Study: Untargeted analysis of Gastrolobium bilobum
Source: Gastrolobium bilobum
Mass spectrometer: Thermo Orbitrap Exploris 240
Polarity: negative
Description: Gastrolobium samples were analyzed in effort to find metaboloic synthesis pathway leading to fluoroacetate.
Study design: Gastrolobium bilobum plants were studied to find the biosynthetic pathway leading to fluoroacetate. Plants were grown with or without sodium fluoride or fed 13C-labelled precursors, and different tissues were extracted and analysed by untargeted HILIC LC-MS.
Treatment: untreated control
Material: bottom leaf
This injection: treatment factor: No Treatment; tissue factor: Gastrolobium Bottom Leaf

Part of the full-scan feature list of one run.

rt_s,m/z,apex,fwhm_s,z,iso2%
125,507.157,6.9e5,2,1,-
125,455.102,5.7e6,2,1,5
125,533.172,5.8e6,2,1,6
125,405.108,9.4e5,2,1,-
125,505.099,7.7e5,2,1,-
125,91.004,4.7e7,2,-,-
126,132.868,8.1e5,1,-,-
126,505.177,6.4e5,1,1,-
126,259.044,6.9e5,2,-,-
126,61.988,9.4e5,1,-,-
127,245.043,9.1e5,1,1,-
128,337.078,2.7e6,1,1,3
128,131.046,9.9e5,1,-,-
128,375.052,8.3e5,5,-,-
129,276.034,1.2e6,1,-,-
129,91.004,4.5e7,3,-,-
129,61.988,1.1e6,1,-,-
130,133.014,1.1e7,1,1,1
130,146.046,2.4e6,1,1,-
130,232.931,1.3e6,1,1,-
130,383.120,1.3e6,1,-,-
130,91.004,4.7e7,1,-,-
130,191.056,2.4e7,6,1,1
130,225.062,6.6e6,1,1,2
130,371.120,2.9e6,1,1,4
130,215.033,1.6e6,1,1,35
130,165.040,1.3e6,2,1,-
130,293.049,9.2e5,1,1,-
130,242.052,7.7e5,1,1,-
130,179.056,7.5e5,1,-,-
131,61.988,1.5e6,2,-,-
131,91.004,5.0e7,3,-,-
131,259.044,6.7e5,4,1,-
131,276.034,1.4e6,4,-,-
133,61.988,1.3e6,1,-,-
133,262.057,6.6e5,2,1,-
134,61.988,1.3e6,3,-,-
135,267.072,1.8e6,1,1,-
136,96.970,8.1e5,1,-,-
137,412.882,6.2e5,2,-,-
137,194.946,1.2e7,2,-,-
137,292.923,7.2e6,2,1,3
137,96.970,5.5e6,2,-,-
137,176.936,3.4e6,2,-,-
137,390.900,1.2e6,1,-,-
137,237.898,8.4e5,2,-,-
138,230.991,1.9e6,3,1,-
138,289.033,1.8e6,3,-,-
138,61.988,8.3e5,1,-,-
138,210.962,6.3e5,3,-,-
138,91.004,4.6e7,5,-,-
138,132.868,1.4e6,5,-,-
138,92.007,1.1e6,5,-,-
138,133.014,9.6e6,5,1,1
139,232.931,1.3e6,3,1,-
139,231.932,1.3e7,3,-,-
139,187.942,1.4e6,2,-,-
139,229.937,6.9e5,3,1,9
139,191.020,2.1e6,4,1,-
140,96.970,1.1e6,2,-,-
140,191.056,3.6e6,3,-,-
140,61.988,1.8e6,2,-,-
141,91.004,4.5e7,1,-,-
141,112.986,4.4e6,2,-,-
141,61.988,2.1e6,5,-,-
142,91.004,4.4e7,1,-,-
142,192.929,1.7e6,2,1,38
142,146.923,9.3e5,2,-,-
142,92.007,1.0e6,1,-,-
143,91.004,4.4e7,1,-,-
143,112.986,4.3e6,2,-,-
143,132.868,1.2e6,1,-,-
144,132.868,1.4e6,1,-,-
144,91.004,4.5e7,1,1,-
144,132.868,1.5e6,1,-,-
145,134.865,1.2e6,5,-,-
145,91.004,4.5e7,1,-,-
145,61.988,1.7e6,1,-,-
145,132.868,1.6e6,2,-,-
146,112.986,5.0e6,3,-,-
147,92.007,1.1e6,2,-,-
147,132.868,1.3e6,1,-,-
147,112.986,5.1e6,2,-,-
147,91.004,4.6e7,3,-,-
147,132.992,6.7e5,14,-,-
147,89.024,6.4e5,9,1,-
148,61.988,1.9e6,3,-,-
148,333.059,6.3e5,1,1,-
149,146.939,8.4e5,5,-,-
149,158.979,2.4e6,1,1,14
149,304.909,1.4e6,1,1,14
149,272.959,1.3e6,1,1,26
149,132.868,9.1e5,1,-,-
150,96.960,1.7e7,0,-,-
150,174.937,7.0e5,1,-,-
150,194.927,6.1e7,1,1,9
150,231.932,2.9e6,1,1,4
150,133.014,1.0e6,1,1,-
150,195.927,9.0e5,1,-,-
150,280.956,7.4e5,1,-,-
150,96.960,1.7e7,1,-,-
150,91.004,4.7e7,2,-,-
150,245.984,2.6e6,2,1,-
150,132.868,1.2e6,4,-,-
151,112.986,4.7e6,1,-,-
151,61.988,2.0e6,2,-,-
152,91.004,4.6e7,2,-,-
152,112.986,4.7e6,1,-,-
153,112.986,5.0e6,2,-,-
155,61.988,1.1e6,2,-,-
156,89.024,7.2e5,5,-,-
157,180.900,7.9e5,18,-,-
157,61.988,9.0e5,1,-,-
157,112.986,4.8e6,3,-,-
158,132.868,9.2e5,1,-,-
159,174.956,3.6e6,14,-,-
159,132.868,8.9e5,1,-,-
159,91.004,4.7e7,1,1,-
159,112.986,4.7e6,1,-,-
160,112.986,4.7e6,1,-,-
160,91.004,4.6e7,1,-,-
161,89.024,6.9e5,3,-,-
161,132.868,9.1e5,2,-,-
162,61.988,9.1e5,2,-,-
163,91.004,4.5e7,1,-,-
163,132.992,8.1e5,12,-,-
163,61.988,8.9e5,1,-,-
164,61.988,9.0e5,1,-,-
164,89.024,7.4e5,2,-,-
164,112.986,5.0e6,2,-,-
164,132.992,8.0e5,8,-,-
165,91.004,4.4e7,2,-,-
165,132.868,7.9e5,2,-,-
166,61.988,8.7e5,3,-,-
166,91.004,4.4e7,1,-,-
166,112.986,5.0e6,4,-,-
167,89.024,7.0e5,3,-,-
167,91.004,4.3e7,2,-,-
169,91.004,4.2e7,1,-,-
169,132.868,6.5e5,1,-,-
171,91.004,4.2e7,1,-,-
171,146.939,8.1e5,4,-,-
171,91.004,4.4e7,1,-,-
171,112.986,4.9e6,2,-,-
171,132.868,8.0e5,3,-,-
173,132.868,7.5e5,2,-,-
173,146.939,8.7e5,3,-,-
174,89.024,7.0e5,6,-,-
175,91.004,4.7e7,1,-,-
175,146.939,8.9e5,3,-,-
175,112.986,5.6e6,1,-,-
176,92.007,1.0e6,2,-,-
176,178.978,1.5e6,10,-,-
176,132.868,8.6e5,2,-,-
176,89.024,8.1e5,2,-,-
176,132.992,9.0e5,5,-,-
177,180.973,3.0e6,9,-,-
177,256.955,2.1e6,12,-,-
177,206.973,3.2e6,10,-,-
177,190.928,2.4e6,42,1,-
177,230.956,1.3e6,11,-,-
177,91.004,4.9e7,2,-,-
177,112.986,6.0e6,1,1,-
178,146.939,9.2e5,10,-,-
178,91.004,4.9e7,1,1,-
178,132.868,9.2e5,2,-,-
178,89.024,7.9e5,1,-,-
179,228.994,1.4e7,57,-,-
179,132.992,9.9e5,20,-,-
179,182.989,3.0e7,57,1,-
179,112.986,6.2e6,2,1,-
180,91.004,5.1e7,1,-,-
180,132.868,9.2e5,2,-,-
180,89.024,9.8e5,3,1,-
180,296.982,9.7e5,24,-,-
181,112.986,6.5e6,2,-,-
181,229.997,6.7e5,47,-,-
181,91.004,5.1e7,1,-,-
181,61.988,1.2e6,10,-,-
182,92.007,1.3e6,5,-,-
182,89.024,9.3e5,1,-,-
182,112.986,6.4e6,1,-,-
182,61.988,1.2e6,1,-,-
183,91.004,5.0e7,1,-,-
183,91.004,5.1e7,0,-,-
183,112.986,6.0e6,1,-,-
183,89.024,9.1e5,2,-,-
183,112.986,6.1e6,2,-,-
184,91.004,5.1e7,2,-,-
185,89.024,8.2e5,2,-,-
186,91.004,4.9e7,1,-,-
186,61.988,1.4e6,4,-,-
186,132.868,9.7e5,2,-,-
186,112.986,6.1e6,2,-,-
186,132.868,9.1e5,1,-,-
187,91.004,4.8e7,2,-,-
187,61.988,1.3e6,2,-,-
188,61.988,1.4e6,1,-,-
189,91.004,4.7e7,1,-,-
189,112.986,5.9e6,2,-,-
